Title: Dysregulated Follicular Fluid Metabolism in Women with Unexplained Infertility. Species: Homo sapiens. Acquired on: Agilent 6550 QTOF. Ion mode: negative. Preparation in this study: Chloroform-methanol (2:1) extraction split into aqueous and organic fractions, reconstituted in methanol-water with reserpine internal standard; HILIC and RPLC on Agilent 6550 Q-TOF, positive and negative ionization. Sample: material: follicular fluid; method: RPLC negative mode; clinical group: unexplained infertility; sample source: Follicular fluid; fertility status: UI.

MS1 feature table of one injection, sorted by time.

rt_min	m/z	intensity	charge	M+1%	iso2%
8.40	697.2662	2.2e3	-	-	-
8.40	643.0133	2.2e3	-	-	-
8.40	657.0139	2.1e3	-	-	-
8.40	665.0198	2.0e3	-	-	-
8.40	326.9896	1.7e3	-	-	-
8.40	493.2630	1.4e3	-	-	-
8.40	260.9946	1.4e3	-	-	-
8.47	788.4524	3.2e3	-	-	-
8.47	812.4518	3.2e3	-	-	-
8.47	822.4951	3.2e3	-	-	-
8.47	605.0066	3.0e3	-	-	-
8.47	633.0143	2.7e3	-	-	-
8.47	623.0114	2.6e3	-	-	-
8.47	280.9868	2.6e3	-	-	-
8.47	661.0233	2.4e3	-	-	-
8.47	659.0183	2.4e3	-	-	-
8.47	655.0198	2.1e3	-	-	-
8.47	673.0183	2.0e3	-	-	-
8.47	220.9837	1.8e3	-	-	-
8.47	687.0228	1.7e3	-	-	-
8.47	154.9917	1.6e3	-	-	-
8.47	919.4373	1.5e3	-	-	-
8.47	244.9847	1.5e3	-	-	-
8.47	202.9926	1.4e3	-	-	-
8.47	814.4657	1.3e3	-	-	-
8.52	912.4559	3.4e3	-	-	-
8.52	495.2757	3.4e3	-	-	-
8.52	544.9938	3.1e3	-	-	-
8.52	429.2978	2.9e3	-	-	-
8.52	705.3693	2.8e3	-	-	-
8.52	647.0157	2.6e3	-	-	-
8.52	842.4939	2.2e3	-	-	-
8.52	649.0130	2.1e3	-	-	-
8.52	314.9890	2.1e3	-	-	-
8.52	679.0199	2.1e3	-	-	-
8.52	236.9913	1.7e3	-	-	-
8.52	224.9965	1.6e3	-	-	-
8.52	226.9932	1.5e3	-	-	-
8.52	274.9922	1.3e3	-	-	-
8.60	651.0160	2.5e3	-	-	-
